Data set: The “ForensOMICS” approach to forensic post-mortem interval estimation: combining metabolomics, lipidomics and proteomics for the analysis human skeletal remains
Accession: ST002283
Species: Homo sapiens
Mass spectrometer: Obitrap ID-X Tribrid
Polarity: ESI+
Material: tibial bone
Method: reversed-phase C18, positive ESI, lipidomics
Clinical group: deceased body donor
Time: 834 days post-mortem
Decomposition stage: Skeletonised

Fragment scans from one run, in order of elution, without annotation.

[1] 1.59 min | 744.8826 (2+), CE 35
Peak m/z:
1050.810,744.891,540.784,520.760,488.708,403.824,370.884,256.390,251.813,245.886,226.119,178.464,173.464,173.455,169.134,155.081,149.441,133.086,132.546,130.854,129.102,127.086
I:
18,73,14,14,16,14,16,13,15,14,20,11,100,19,12,29,12,14,11,10,18,24

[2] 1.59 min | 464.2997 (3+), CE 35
Peak m/z:
942.810,504.889,447.404,388.357,346.307,328.714,312.470,308.948,281.800,246.308,225.124,221.138,199.125,177.112,173.464,173.455,169.252,160.897,155.013,147.389,147.380,147.369,147.359,147.350,147.340,145.831,133.086,130.730,129.102,124.657
I:
15,14,29,13,14,14,14,14,13,13,14,19,20,69,73,29,11,11,12,9,17,16,40,16,17,10,100,11,10,10

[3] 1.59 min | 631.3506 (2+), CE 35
Peak m/z:
971.810,967.301,936.503,935.502,929.405,909.793,879.503,878.496,852.513,839.461,782.751,765.470,745.339,566.814,493.997,489.212,340.998,268.128,254.113,242.906,226.119,218.415,173.466,173.456,172.858,171.077,169.133,157.358,156.085,155.081,143.082,141.102,135.017,129.102,127.086,120.081
I:
22,21,22,21,19,21,25,25,22,24,19,21,19,21,17,17,18,17,17,18,51,16,94,100,16,28,32,14,15,74,18,17,13,35,61,14

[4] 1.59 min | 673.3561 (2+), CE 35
Peak m/z:
1217.601,1047.959,965.527,609.349,460.285,460.181,382.215,353.219,353.182,326.148,325.150,313.187,311.527,296.123,268.130,254.150,254.114,251.880,242.150,242.112,228.134,226.119,223.145,212.103,211.144,206.096,183.149,177.112,173.462,172.108,171.076,169.133,155.081,133.086,129.102,127.086
I:
10,8,11,20,9,9,8,9,8,8,11,8,8,12,13,17,8,8,16,13,8,9,8,11,10,7,9,8,100,7,16,15,30,12,29,35

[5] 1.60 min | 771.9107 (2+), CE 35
Peak m/z:
1542.067,1299.110,980.307,781.440,771.915,754.349,552.279,429.740,337.185,331.105,311.172,296.125,286.160,273.801,266.458,239.463,236.448,226.231,226.119,215.049,197.104,196.774,194.972,190.908,188.520,173.463,173.454,171.076,170.409,169.133,166.625,155.082,150.643,141.102
I:
11,12,10,11,71,11,10,10,9,10,10,11,10,9,11,8,8,9,22,8,8,7,8,8,9,100,21,22,8,18,7,18,7,9

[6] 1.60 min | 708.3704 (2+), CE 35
Peak m/z:
834.496,708.375,691.346,690.367,538.298,495.262,466.231,396.224,367.162,353.146,339.203,339.167,325.150,296.124,285.156,283.139,282.144,277.216,268.129,254.150,254.114,242.150,239.103,227.200,226.119,212.103,211.108,173.468,173.458,171.076,169.133,169.097,155.081,147.356,129.102,127.086
I:
5,100,6,5,8,5,6,5,5,6,9,7,6,11,6,4,4,5,13,6,7,10,4,5,13,4,7,5,19,9,17,7,15,9,18,15

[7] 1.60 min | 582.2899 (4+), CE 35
Peak m/z:
1920.934,1898.746,1606.894,1503.409,838.452,832.417,802.018,781.432,582.293,565.470,564.284,468.192,467.226,411.170,398.205,396.189,369.177,354.216,353.218,311.171,284.124,282.145,280.128,270.108,268.130,244.129,242.150,226.119,221.138,214.119,177.112,173.465,173.455,172.108,171.076,169.134
I:
5,4,4,4,8,4,4,7,100,4,4,7,7,6,4,4,4,4,5,5,5,4,5,7,9,4,10,12,5,4,5,19,9,4,7,6

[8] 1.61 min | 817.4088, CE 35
Peak m/z:
670.373,615.129,489.247,435.708,409.392,333.299,315.932,253.166,247.284,226.118,198.779,195.930,171.076,169.133,138.065,137.832,129.102,122.835,120.080,115.086
I:
48,48,44,50,41,41,49,49,47,69,37,41,100,46,38,39,56,36,33,27

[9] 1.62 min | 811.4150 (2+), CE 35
Peak m/z:
1522.720,811.413,794.396,747.397,536.463,450.228,382.211,380.192,373.681,348.189,287.467,284.161,282.143,257.177,246.839,242.150,228.135,226.118,220.484,210.266,208.525,201.435,200.139,194.418,188.628,173.464,173.455,171.076,169.133,155.081,147.382,147.373,147.363,147.352,147.342,147.285
I:
4,100,6,7,4,4,4,5,4,4,3,7,4,4,3,8,4,8,3,4,3,4,3,3,3,21,5,9,3,7,4,5,10,7,5,3

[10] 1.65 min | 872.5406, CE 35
Peak m/z:
676.328,572.316,425.096,333.718,288.692,268.130,246.012,242.150,226.118,177.112,171.076,157.820,155.082,143.082,133.086,129.102,129.030,127.086,120.081,115.086,114.977,102.103
I:
56,44,45,51,39,66,36,63,40,49,66,33,93,51,100,62,30,65,35,36,26,28

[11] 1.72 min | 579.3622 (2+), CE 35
Peak m/z:
1079.796,1037.632,1036.624,865.956,784.491,716.187,707.936,679.410,591.013,508.256,480.259,370.585,353.217,299.715,294.130,283.175,269.168,269.154,225.127,221.138,220.513,177.112,175.096,173.466,173.456,165.091,147.362,147.352,147.080,133.086,131.086,131.070,129.102,127.087,121.065,117.091
I:
12,18,42,12,16,11,13,17,11,15,32,11,12,11,17,20,12,59,29,39,12,52,15,37,43,18,32,20,15,100,11,15,18,11,86,14

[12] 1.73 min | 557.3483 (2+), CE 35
Peak m/z:
993.606,992.600,900.848,891.112,876.534,788.476,767.462,723.442,679.410,397.244,372.232,371.229,297.192,269.153,260.955,226.119,225.127,221.139,199.125,177.112,173.463,165.091,149.096,147.380,147.372,147.360,147.351,147.341,147.080,133.086,131.085,131.070,129.102,121.065,117.091,105.070
I:
7,26,5,5,5,5,7,5,6,7,13,6,11,17,5,9,11,13,10,22,29,4,5,6,5,14,12,5,5,49,5,6,6,34,4,100

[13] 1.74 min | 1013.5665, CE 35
Peak m/z:
1013.563,832.357,639.342,468.094,347.901,320.383,312.192,162.956,162.030,108.121
I:
100,2,2,2,2,2,2,2,2,1

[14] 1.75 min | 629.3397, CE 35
Peak m/z:
586.332,502.232,431.193,419.196,418.209,416.226,409.829,361.185,284.125,249.841,240.135,233.206,227.103,148.852,141.103,133.086,129.102,128.071,127.087,120.081,89.060
I:
47,44,87,34,38,44,36,53,100,30,38,36,59,36,35,50,60,42,40,56,59

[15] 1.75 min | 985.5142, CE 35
Peak m/z:
985.514,740.719,493.951,286.805,242.035,189.119,120.081,119.064
I:
100,3,3,3,3,3,2,2

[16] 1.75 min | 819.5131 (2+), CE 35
Peak m/z:
822.514,821.512,808.500,807.497,797.475,783.463,736.461,723.447,722.444,708.428,651.408,638.396,637.392,623.376,581.363,552.339,496.314,467.287,453.271,439.256,412.263,411.261,397.245,368.219,354.203,327.210,326.208,312.192,270.181,255.134,241.118,227.139,199.144,185.129,173.465,173.455
I:
6,20,16,77,13,7,10,15,100,17,12,6,61,23,6,29,21,11,65,11,10,98,12,18,12,6,90,41,5,16,8,30,27,5,14,11

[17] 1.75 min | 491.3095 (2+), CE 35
Peak m/z:
861.524,860.520,843.495,731.586,591.360,547.332,402.211,386.756,362.223,310.140,309.191,281.957,269.154,250.119,242.854,235.132,226.735,225.127,221.138,199.125,191.107,189.558,177.112,175.096,173.463,165.091,149.210,147.080,134.660,133.086,131.085,121.065,117.091,106.073,105.070,101.107
I:
7,35,10,3,4,4,3,3,3,3,4,3,10,3,3,3,3,8,6,4,3,2,13,4,38,10,3,9,2,32,4,33,3,3,100,2

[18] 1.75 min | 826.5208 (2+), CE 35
Peak m/z:
835.526,822.518,821.513,807.498,797.476,736.461,723.449,722.445,652.412,651.408,637.392,623.376,595.381,581.365,566.355,552.340,524.308,510.329,496.313,467.287,453.272,439.255,425.277,412.264,411.261,387.225,368.219,327.210,326.208,312.192,270.181,255.134,227.139,199.144,185.128,173.462
I:
7,16,77,8,11,38,13,78,6,38,24,12,6,7,21,13,7,10,16,55,32,6,10,9,94,8,37,9,100,24,7,30,42,29,8,14

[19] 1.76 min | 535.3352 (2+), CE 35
Peak m/z:
1049.130,948.572,931.550,832.189,651.648,635.389,296.147,294.131,269.153,265.165,239.430,239.149,225.127,221.138,199.125,192.457,191.107,182.244,177.112,173.466,173.457,169.134,165.091,149.096,148.701,148.633,147.080,140.199,133.086,131.086,131.070,121.065,120.081,106.073,105.070,102.067
I:
6,42,7,5,5,7,37,15,16,5,5,5,10,8,7,5,7,5,21,29,42,5,6,4,4,4,8,5,41,4,6,47,3,6,100,4

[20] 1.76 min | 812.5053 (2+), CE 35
Peak m/z:
808.500,807.496,797.477,793.480,783.460,723.446,722.444,709.431,708.429,637.392,624.380,623.376,581.365,552.340,538.323,496.314,454.274,453.272,439.256,412.264,411.261,397.246,368.220,354.203,327.211,326.208,312.192,255.134,241.119,227.139,213.123,199.144,185.128,173.466,173.456,147.359
I:
19,44,7,48,11,12,69,16,70,33,12,47,8,21,22,20,8,53,53,14,100,21,12,25,7,89,52,12,20,37,7,29,8,10,8,9

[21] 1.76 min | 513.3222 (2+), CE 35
Peak m/z:
905.550,904.547,887.524,832.510,788.477,635.386,634.941,619.526,592.864,504.809,496.393,353.217,328.205,327.202,309.190,283.177,269.154,242.150,240.564,225.127,221.138,209.117,185.165,177.112,173.461,165.091,149.096,147.081,133.086,131.086,131.070,129.102,121.065,106.073,105.070,100.087
I:
9,31,11,3,5,3,3,3,3,5,8,3,13,12,5,3,11,6,3,8,8,4,3,15,41,8,5,6,40,5,4,6,32,3,100,4

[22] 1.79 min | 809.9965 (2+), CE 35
Peak m/z:
1449.096,821.513,736.461,722.443,651.404,637.388,467.287,455.990,453.273,411.261,327.211,326.208,321.745,255.134,227.139,205.733,199.144,178.197,173.460,161.729,161.643,144.633,138.667,138.360,138.017
I:
9,19,12,25,11,13,12,8,20,40,11,36,7,11,13,7,19,7,100,6,7,7,6,6,6

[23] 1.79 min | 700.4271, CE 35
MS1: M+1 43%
Peak m/z:
700.433,683.406,579.343,445.261,327.008,313.182,309.193,283.177,269.156,251.145,225.129,223.114,221.140,209.119,193.124,191.108,177.114,175.098,165.092,149.097,147.081,133.087,131.086,131.071,129.071,121.066,119.086,119.050,117.092,105.071,103.055,95.050,93.070,91.055,89.060,87.045
I:
22,33,7,3,2,10,3,4,34,5,15,6,7,3,3,2,23,6,8,3,13,57,12,7,3,68,2,5,2,100,4,2,4,4,69,15

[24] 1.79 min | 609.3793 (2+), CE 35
Peak m/z:
1097.665,1096.664,1079.636,992.599,980.587,975.572,784.491,723.438,714.765,714.595,696.434,652.408,609.382,548.829,493.757,376.814,373.218,313.179,309.190,296.147,269.154,251.144,225.128,221.138,202.015,199.126,177.112,175.097,173.461,163.112,149.096,147.080,133.086,131.086,131.070,121.065
I:
21,100,18,15,4,6,6,5,5,4,5,5,7,5,4,4,12,5,4,6,14,6,45,12,4,5,23,5,46,5,5,23,50,12,10,23

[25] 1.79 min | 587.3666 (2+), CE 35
Peak m/z:
1053.639,1052.637,1035.610,949.568,948.574,562.578,474.790,397.244,373.218,305.799,269.154,251.144,235.855,225.128,221.138,199.125,188.293,183.467,180.308,177.113,173.467,173.458,168.447,158.143,149.096,147.080,136.928,133.086,132.870,131.085,131.070,129.665,127.475,121.065,119.049,116.958
I:
18,100,18,5,18,5,5,5,12,5,11,7,5,42,7,6,4,4,4,14,7,40,4,4,4,23,4,43,4,10,5,4,3,20,3,3

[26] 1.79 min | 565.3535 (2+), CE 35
Peak m/z:
1009.613,1008.610,991.585,904.548,548.334,548.287,520.293,449.219,385.224,373.218,350.151,322.155,296.146,286.155,269.154,258.160,251.143,235.145,225.128,221.139,199.144,191.082,177.112,173.467,173.458,171.150,159.092,147.368,147.358,147.338,147.080,136.076,133.086,131.085,121.065,106.073
I:
27,100,17,18,6,70,20,21,14,11,17,12,6,25,10,22,8,6,28,9,8,7,16,7,19,7,17,5,11,6,23,12,37,9,22,13

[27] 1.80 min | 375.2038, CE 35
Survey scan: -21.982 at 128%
Peak m/z:
375.202,322.054,293.888,292.165,285.132,241.158,216.144,170.000,146.010,129.992,129.102,115.087,105.070,93.070,86.096,72.081,70.065
I:
100,7,6,6,7,7,8,7,7,8,17,10,15,8,9,9,18

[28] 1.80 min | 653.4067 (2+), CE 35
Peak m/z:
1271.980,1185.724,1184.714,1167.679,1118.036,1080.656,980.597,828.519,740.465,723.436,653.402,592.859,448.347,373.217,353.218,303.800,269.154,251.142,226.119,225.128,221.138,199.126,191.107,181.101,177.112,175.097,173.459,165.092,164.389,149.096,147.080,142.757,133.086,131.086,131.070,121.065
I:
8,35,100,12,8,9,11,13,15,10,24,12,7,34,10,7,24,18,7,65,28,13,9,6,44,8,71,10,7,8,33,6,92,15,11,33

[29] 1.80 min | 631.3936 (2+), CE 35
Peak m/z:
1141.690,1140.688,1123.662,1036.629,867.350,602.396,546.082,480.402,412.742,373.217,309.193,289.120,269.154,251.143,248.519,225.128,223.112,221.139,177.112,175.096,173.459,165.091,149.096,147.080,136.944,133.086,131.086,126.794,121.065,115.056,114.049
I:
25,100,15,19,8,8,7,9,7,15,7,7,22,12,6,61,6,15,37,10,86,7,8,30,6,74,18,5,25,6,4

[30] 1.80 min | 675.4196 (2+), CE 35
Peak m/z:
1229.734,1228.740,1211.714,1156.972,916.565,823.962,784.491,614.874,562.844,449.498,373.218,313.179,269.153,251.665,251.143,229.651,227.201,225.128,223.112,221.139,199.125,177.112,175.097,173.467,173.458,165.091,149.096,147.371,147.360,147.351,147.341,147.080,133.086,131.086,131.070,121.065
I:
14,88,11,9,8,8,9,16,8,8,30,11,20,13,15,8,16,67,10,29,23,33,10,9,42,9,20,9,21,11,8,28,100,9,14,24

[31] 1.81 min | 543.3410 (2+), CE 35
Peak m/z:
965.589,964.585,947.559,860.521,373.218,269.154,251.143,225.128,221.139,177.112,173.464,173.454,147.080,133.086,131.085,121.065,106.073,105.070
I:
8,37,10,4,3,5,2,10,2,6,14,3,7,13,3,6,3,100

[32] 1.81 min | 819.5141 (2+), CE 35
Peak m/z:
822.516,821.513,808.501,807.497,797.477,736.461,723.448,722.445,708.430,651.408,638.395,637.392,623.377,581.366,552.339,524.308,496.314,467.287,454.275,453.272,439.256,412.265,411.261,397.246,387.225,368.219,354.203,327.210,326.208,312.192,255.134,241.118,227.139,199.144,185.128,173.459
I:
9,21,13,70,11,10,17,92,18,8,8,59,20,8,29,6,17,14,9,64,11,10,100,10,7,26,11,6,99,40,20,9,41,29,9,22

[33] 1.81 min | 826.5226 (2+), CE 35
Peak m/z:
822.516,821.514,807.499,798.480,797.478,737.464,736.461,723.448,722.445,652.410,651.408,638.394,637.392,623.376,581.366,566.354,552.340,510.330,496.314,468.290,467.287,454.274,453.272,425.276,412.265,411.261,368.219,327.211,326.208,312.192,255.134,227.139,199.144,185.128,173.458,147.354
I:
36,61,7,7,9,16,33,32,67,16,33,7,19,13,8,15,12,12,14,20,53,8,26,12,24,93,30,19,100,19,25,38,32,7,15,8

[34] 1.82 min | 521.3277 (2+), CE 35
Peak m/z:
921.561,920.558,904.535,903.531,816.496,269.154,251.143,225.127,223.111,177.112,173.462,149.096,147.080,133.086,131.085,121.065,106.073,105.070
I:
9,34,2,9,3,4,2,8,2,4,13,2,7,13,3,6,3,100

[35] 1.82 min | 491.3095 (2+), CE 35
Peak m/z:
949.244,860.522,773.606,705.995,697.110,652.406,619.275,591.359,464.214,403.685,353.217,291.494,269.154,245.196,228.771,221.138,209.117,199.125,177.112,173.459,165.091,153.049,153.041,147.080,141.271,133.086,131.070,130.879,121.065,119.953,119.049,115.254,115.136,112.291,105.070,103.325
I:
6,22,5,5,6,5,5,6,5,5,6,5,13,4,4,7,7,6,15,47,11,4,4,9,3,25,4,3,28,3,3,4,3,3,100,3

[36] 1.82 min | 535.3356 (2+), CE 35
Peak m/z:
949.582,948.575,740.457,679.408,652.412,408.932,377.216,375.539,331.939,296.147,284.033,269.153,265.164,237.931,225.128,221.139,199.126,191.490,183.770,177.112,173.467,173.458,165.091,155.099,147.080,137.812,133.086,131.085,131.070,124.080,123.209,121.549,121.065,117.091,105.070,103.054
I:
6,24,4,5,9,4,6,4,3,100,4,9,7,3,9,13,7,3,3,15,5,27,4,4,3,3,46,3,6,3,3,2,21,5,52,3

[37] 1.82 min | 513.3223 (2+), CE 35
Peak m/z:
905.555,904.548,887.519,652.412,635.385,625.730,505.641,496.394,481.316,397.245,337.840,329.240,328.205,327.202,283.176,269.153,225.127,221.138,209.117,199.125,177.112,173.459,165.091,147.369,147.359,147.348,147.339,147.080,134.089,133.086,131.086,131.070,129.102,121.065,105.070,102.068
I:
7,27,9,6,6,4,4,21,4,4,4,4,28,26,6,10,8,15,4,5,28,25,7,5,13,6,4,10,5,63,8,5,6,33,100,4

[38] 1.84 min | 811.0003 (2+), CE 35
Peak m/z:
937.315,846.273,822.518,821.516,808.503,807.497,723.444,722.445,706.449,637.390,575.004,552.341,496.311,453.272,411.261,397.243,368.219,354.204,326.208,312.192,310.211,263.862,251.709,227.139,225.994,222.297,210.829,207.833,199.144,174.420,173.465,173.456,142.097
I:
16,16,15,20,29,57,21,68,29,43,15,35,14,55,92,19,25,21,88,48,17,13,12,48,12,13,12,12,16,10,100,84,12

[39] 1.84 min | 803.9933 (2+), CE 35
Peak m/z:
1570.028,793.484,787.566,787.463,722.446,708.429,637.394,623.376,591.358,496.317,478.313,453.273,439.254,429.303,417.240,411.262,394.770,326.208,312.193,310.563,296.147,241.216,235.171,233.600,227.139,225.127,223.648,223.636,208.997,208.740,199.144,177.112,173.467,173.458,164.232,147.081
I:
9,11,7,30,13,12,11,14,17,7,7,14,10,7,7,26,6,25,18,6,9,12,6,6,11,19,6,6,6,5,8,11,30,100,6,11

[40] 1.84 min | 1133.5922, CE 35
Peak m/z:
1133.599,767.984,739.574,670.069,611.290,577.249,337.684,282.007,268.224,196.984,156.990,144.842,114.994
I:
100,8,7,6,8,7,6,6,7,6,5,5,4
